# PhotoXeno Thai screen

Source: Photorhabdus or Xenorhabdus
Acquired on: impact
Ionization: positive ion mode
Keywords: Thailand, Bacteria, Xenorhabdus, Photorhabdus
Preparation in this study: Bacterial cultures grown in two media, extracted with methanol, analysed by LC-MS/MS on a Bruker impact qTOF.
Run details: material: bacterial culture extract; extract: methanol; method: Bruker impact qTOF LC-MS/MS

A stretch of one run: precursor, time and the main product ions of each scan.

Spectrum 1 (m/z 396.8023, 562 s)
220.1671:1000, 276.7098:798, 326.2422:535, 142.0856:455, 340.2610:410, 213.1612:336, 227.1745:311, 129.1022:308, 284.2188:272, 277.2111:247

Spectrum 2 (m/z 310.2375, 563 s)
115.0532:1000, 193.1001:955, 221.0965:756, 203.0835:586, 194.1059:375, 178.0785:313, 231.0819:199, 143.0500:186, 105.0339:179, 222.0948:121

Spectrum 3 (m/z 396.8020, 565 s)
276.7101:1000, 220.1668:771, 326.2464:605, 333.2558:486, 129.1035:443, 350.1736:386, 175.0340:338, 393.2909:338, 340.2596:333, 354.1609:305

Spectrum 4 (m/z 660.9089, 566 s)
370.2337:1000, 469.3023:625, 129.1015:385, 342.2390:355, 253.1553:347, 554.3438:274, 214.1436:259, 371.2366:196, 470.3045:191, 554.8453:171

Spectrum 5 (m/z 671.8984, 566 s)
370.2331:1000, 671.8992:864, 469.3021:470, 342.2390:377, 214.1435:356, 129.1014:316, 326.2443:305, 565.3347:265, 253.1547:260, 371.2370:248

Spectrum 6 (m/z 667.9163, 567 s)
370.2336:1000, 469.3017:542, 129.1009:424, 342.2393:388, 356.2187:290, 253.1539:238, 214.1437:236, 186.1488:213, 271.1646:208, 561.3528:199

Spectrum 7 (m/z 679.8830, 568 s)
679.8851:1000, 370.2349:55, 469.2996:49, 657.8739:47, 437.1939:33, 253.1532:29, 648.8669:28, 658.3769:26, 572.3402:25, 661.8744:23

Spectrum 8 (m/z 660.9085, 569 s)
356.2179:1000, 469.3015:692, 328.2228:441, 370.2334:411, 129.1013:406, 239.1387:284, 200.1276:240, 357.2210:221, 561.3500:210, 329.1823:174

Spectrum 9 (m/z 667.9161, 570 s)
370.2340:1000, 469.3015:680, 356.2185:616, 129.1016:485, 342.2380:396, 253.1546:304, 371.2368:264, 214.1427:255, 561.3489:252, 328.2231:246

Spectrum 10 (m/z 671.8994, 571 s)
129.1014:1000, 370.2329:862, 356.2184:583, 253.1545:577, 342.2387:464, 469.3011:432, 196.1333:420, 326.2435:413, 239.1387:412, 201.1238:380

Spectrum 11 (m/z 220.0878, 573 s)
191.0854:1000, 192.0915:352, 189.0699:186, 190.0769:150, 165.0698:119, 193.0959:44, 115.0531:27, 220.0874:21

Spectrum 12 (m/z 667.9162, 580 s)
370.2337:1000, 483.3170:587, 342.2386:348, 253.1547:334, 561.3502:293, 214.1439:254, 129.1014:254, 561.8528:197, 371.2366:184, 271.1651:173

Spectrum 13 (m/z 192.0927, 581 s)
192.0918:1000, 189.0697:789, 165.0697:407, 190.0767:327, 115.0532:162, 154.0723:120, 107.0471:87, 124.1106:79, 135.0448:73, 98.0602:71

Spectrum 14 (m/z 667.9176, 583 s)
370.2335:1000, 253.1549:521, 483.3179:427, 342.2384:366, 271.1654:317, 561.3514:200, 371.2360:191, 214.1436:186, 129.1014:165, 329.1821:114

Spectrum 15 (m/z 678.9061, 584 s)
352.2455:1000, 353.2486:171, 678.9070:140, 370.2335:137, 253.1550:59, 483.3187:53, 342.2388:46, 271.1646:38, 214.1437:33, 129.1011:30

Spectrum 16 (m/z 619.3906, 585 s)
370.2347:1000, 342.2389:721, 352.2458:595, 371.2357:591, 281.1167:417, 253.1570:332, 267.1691:332, 220.0869:300, 483.3151:283, 214.1430:263

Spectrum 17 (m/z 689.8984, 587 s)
364.2456:1000, 352.2456:681, 365.2485:134, 686.8936:120, 353.2491:103, 687.3923:103, 689.9011:95, 687.8942:48, 688.3976:21

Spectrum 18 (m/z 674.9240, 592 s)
370.2336:1000, 483.3174:553, 342.2390:491, 253.1542:318, 214.1435:306, 129.1013:294, 568.3577:260, 371.2362:181, 186.1488:180, 271.1655:173

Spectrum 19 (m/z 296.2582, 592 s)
220.0872:1000, 192.0934:701, 191.0860:342, 203.0836:303, 221.0927:282, 235.1080:248, 115.9661:218, 205.1018:214, 193.0950:209, 95.0840:205

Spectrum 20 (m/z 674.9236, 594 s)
370.2333:1000, 483.3168:529, 342.2385:345, 253.1540:291, 129.1014:289, 214.1433:279, 568.3597:256, 326.2427:227, 267.1705:211, 384.2491:200

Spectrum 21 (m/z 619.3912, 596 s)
370.2343:1000, 512.8181:812, 483.3171:807, 364.2469:670, 342.2385:574, 129.1029:559, 214.1431:421, 413.2581:386, 371.2346:330, 300.1684:294

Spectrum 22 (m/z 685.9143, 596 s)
685.9155:1000, 370.2328:569, 267.1701:321, 384.2492:305, 579.3485:294, 253.1546:245, 214.1419:234, 483.3178:223, 342.2382:188, 579.8488:170

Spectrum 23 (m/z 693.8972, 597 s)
689.9007:1000, 690.4018:927, 693.8992:850, 690.9011:472, 196.1330:138, 691.4045:103, 187.1070:95, 143.1165:85, 285.1802:84, 267.1718:83

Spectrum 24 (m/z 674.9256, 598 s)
384.2490:1000, 267.1703:957, 483.3171:618, 370.2340:604, 285.1807:428, 214.1436:348, 568.3597:330, 356.2535:313, 253.1549:222, 186.1485:210

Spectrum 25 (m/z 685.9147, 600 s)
685.9153:1000, 384.2496:696, 267.1705:638, 285.1815:399, 579.3478:322, 356.2538:229, 579.8515:217, 497.3326:209, 214.1430:208, 143.1169:167

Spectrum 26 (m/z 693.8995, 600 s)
693.8990:1000, 689.8999:209, 690.4003:141, 690.9031:78, 384.2525:33, 267.1714:32, 671.8867:27, 684.8937:27, 691.4045:24, 285.1827:23

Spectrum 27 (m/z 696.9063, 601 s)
696.9077:1000, 693.8987:938, 694.4008:763, 694.9001:374, 695.4025:113, 267.1689:41, 384.2493:40, 672.3878:28, 413.2653:26, 687.4059:21

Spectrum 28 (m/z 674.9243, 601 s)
384.2491:1000, 267.1701:915, 285.1806:491, 497.3325:391, 370.2335:269, 356.2532:264, 568.3586:259, 214.1441:249, 385.2518:223, 568.8583:215

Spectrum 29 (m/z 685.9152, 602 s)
685.9146:1000, 267.1705:628, 384.2491:533, 579.3490:341, 285.1808:311, 356.2551:242, 497.3323:179, 196.1336:167, 214.1447:157, 370.2334:156

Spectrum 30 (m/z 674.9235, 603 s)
384.2493:1000, 267.1703:980, 285.1809:471, 497.3329:440, 356.2545:314, 568.3587:274, 385.2512:217, 370.2339:206, 214.1435:197, 329.1824:153

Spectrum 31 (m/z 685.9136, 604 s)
685.9138:1000, 384.2490:771, 267.1700:557, 285.1804:383, 497.3315:314, 579.3469:299, 552.4097:217, 186.1487:192, 385.2531:183, 214.1443:172

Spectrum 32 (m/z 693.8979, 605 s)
693.8997:1000, 689.9009:55, 671.8861:51, 574.3947:48, 690.4030:45, 647.3330:39, 552.4141:35, 384.2491:34, 267.1688:31, 691.4061:30

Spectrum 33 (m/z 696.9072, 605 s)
693.9011:1000, 696.9084:738, 694.4006:637, 694.9008:392, 695.4031:120, 267.1711:108, 574.3888:90, 186.1504:79, 672.3920:71, 187.1068:70

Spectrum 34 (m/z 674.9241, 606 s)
384.2491:1000, 267.1704:778, 497.3332:459, 285.1812:452, 370.2347:382, 568.3586:310, 356.2538:286, 385.2519:230, 214.1435:227, 568.8599:201

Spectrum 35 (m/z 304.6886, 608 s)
296.6977:1000, 304.6877:769, 287.6967:417, 288.1982:337, 297.2035:337, 295.6821:310, 297.7011:288, 105.0692:263, 274.1893:246, 244.1586:238

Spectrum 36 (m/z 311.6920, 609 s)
304.6876:1000, 295.6853:614, 267.1470:390, 305.1917:310, 115.0377:209, 297.6926:198, 209.1107:133, 287.1770:133, 253.1237:131, 221.1195:127

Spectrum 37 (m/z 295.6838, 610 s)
220.0894:1000, 203.0858:617, 192.0901:565, 115.9636:480, 119.9522:260, 204.0921:260, 115.0526:253, 190.1014:247, 202.0786:247, 205.1017:247

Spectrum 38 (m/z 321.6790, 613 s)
304.6871:1000, 282.1759:887, 295.6823:805, 291.1805:692, 321.6815:681, 283.1580:660, 239.1395:654, 197.1036:595, 296.1808:562, 248.1440:524

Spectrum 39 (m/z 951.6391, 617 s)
608.3770:1000, 609.3810:326, 610.3840:104, 594.4009:33

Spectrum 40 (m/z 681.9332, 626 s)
267.1701:1000, 384.2495:805, 497.3335:473, 285.1810:465, 356.2536:313, 385.2518:223, 214.1445:161, 268.1730:139, 579.3488:137, 186.1487:130

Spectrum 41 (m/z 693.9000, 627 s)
693.9016:1000, 267.1701:408, 196.1316:190, 384.2487:177, 674.8938:167, 143.1178:140, 268.1738:133, 675.3988:133, 356.2536:128, 285.1807:125

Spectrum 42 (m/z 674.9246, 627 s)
384.2488:1000, 267.1703:897, 285.1812:480, 497.3332:435, 356.2538:321, 568.3593:220, 385.2514:216, 196.1327:196, 143.1174:166, 349.1401:155

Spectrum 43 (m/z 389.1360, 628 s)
389.1350:1000, 288.0744:781, 259.0718:651, 305.0493:318, 115.0532:312, 259.0424:305, 289.0789:298, 295.0654:281, 149.0217:276, 277.0528:252

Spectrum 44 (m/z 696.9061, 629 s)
696.9080:1000, 693.8998:393, 694.4009:296, 694.9012:145, 695.4028:56, 384.2494:27, 692.9209:23, 267.1699:20, 285.1803:19, 497.3343:14

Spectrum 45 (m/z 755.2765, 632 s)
400.2436:1000, 389.1363:249, 401.2483:240, 176.0660:178, 390.2590:57, 402.2479:47, 390.1416:44, 378.2615:41, 132.1028:31, 394.2236:31

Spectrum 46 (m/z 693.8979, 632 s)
693.9006:1000, 267.1696:179, 356.2805:118, 132.1010:82, 196.1340:65, 671.8872:61, 497.3376:58, 586.8657:54, 338.2673:49, 285.1814:47

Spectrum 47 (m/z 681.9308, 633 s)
384.2486:1000, 267.1703:545, 285.1817:420, 497.3312:365, 356.2552:290, 143.1169:215, 575.3642:204, 171.1124:163, 214.1432:162, 385.2529:138

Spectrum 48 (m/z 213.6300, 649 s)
98.0591:1000, 154.0729:462, 211.1458:322, 138.1268:257, 114.0896:125, 183.1485:103, 153.0673:97, 101.9485:92, 142.9751:88, 115.0553:82

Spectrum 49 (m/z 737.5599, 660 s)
380.2766:1000, 381.2801:210, 370.2948:119, 132.1013:78, 371.2975:37, 324.2893:33, 352.2843:27, 441.2959:25, 382.2829:22, 267.1931:22

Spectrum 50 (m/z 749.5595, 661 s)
392.2770:1000, 380.2769:673, 393.2810:226, 381.2797:156, 394.2827:39, 132.1010:31, 279.1949:23, 382.2800:22

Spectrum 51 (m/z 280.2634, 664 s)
220.0878:1000, 192.0929:887, 191.0855:478, 95.0843:323, 203.0851:316, 238.2525:192, 202.0774:191, 109.0996:173, 193.0980:148, 221.0910:146

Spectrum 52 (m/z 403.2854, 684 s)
293.2092:1000, 109.1002:551, 132.1004:551, 206.0702:551, 293.0453:539, 150.0861:526, 226.9824:526, 399.3157:513, 129.1016:449, 198.0474:449

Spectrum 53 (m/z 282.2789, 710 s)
220.0880:1000, 192.0925:876, 191.0849:454, 203.0847:274, 205.1014:175, 202.0777:162, 193.0961:133, 221.0915:132, 190.0761:116, 240.2662:116

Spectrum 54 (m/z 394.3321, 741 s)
132.1019:1000, 149.0222:970, 220.0884:271, 247.1283:222, 263.1084:217, 392.3282:192, 249.9395:187, 172.0259:177, 262.0317:163, 267.0688:163

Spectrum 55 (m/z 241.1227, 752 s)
105.0695:1000, 103.0517:200, 106.0738:150, 122.0948:108, 154.0722:106, 98.0621:80, 105.0422:74, 120.0856:70, 153.0380:68, 114.9561:64

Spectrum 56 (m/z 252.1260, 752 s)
105.0685:1000, 115.9631:808, 120.0789:545, 117.9591:423, 124.9554:250, 125.0212:218, 205.1825:212, 132.8875:192, 103.9540:186, 131.0813:186

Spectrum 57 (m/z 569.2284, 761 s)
569.2288:1000, 175.0334:53, 133.0856:18, 107.9663:18, 342.1822:17, 269.0923:16, 342.8994:16, 162.0463:14, 196.0736:14, 475.3174:14

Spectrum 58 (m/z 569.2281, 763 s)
569.2294:1000, 175.0337:37, 133.0862:34, 127.1125:24, 226.9475:21, 126.0544:20, 107.9640:19, 177.0561:19, 544.4220:18, 319.1970:17

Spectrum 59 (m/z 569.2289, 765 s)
569.2291:1000, 175.0336:77, 226.9530:58, 184.8900:38, 438.9292:25, 162.9066:24, 350.1277:24, 479.9489:24, 490.8184:24, 415.9715:23

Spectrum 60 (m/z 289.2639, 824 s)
95.0591:1000, 289.2637:991, 107.0594:576, 180.0812:429, 121.0753:378, 135.0912:184, 181.0855:127, 108.0662:122, 149.1072:109, 205.1700:83
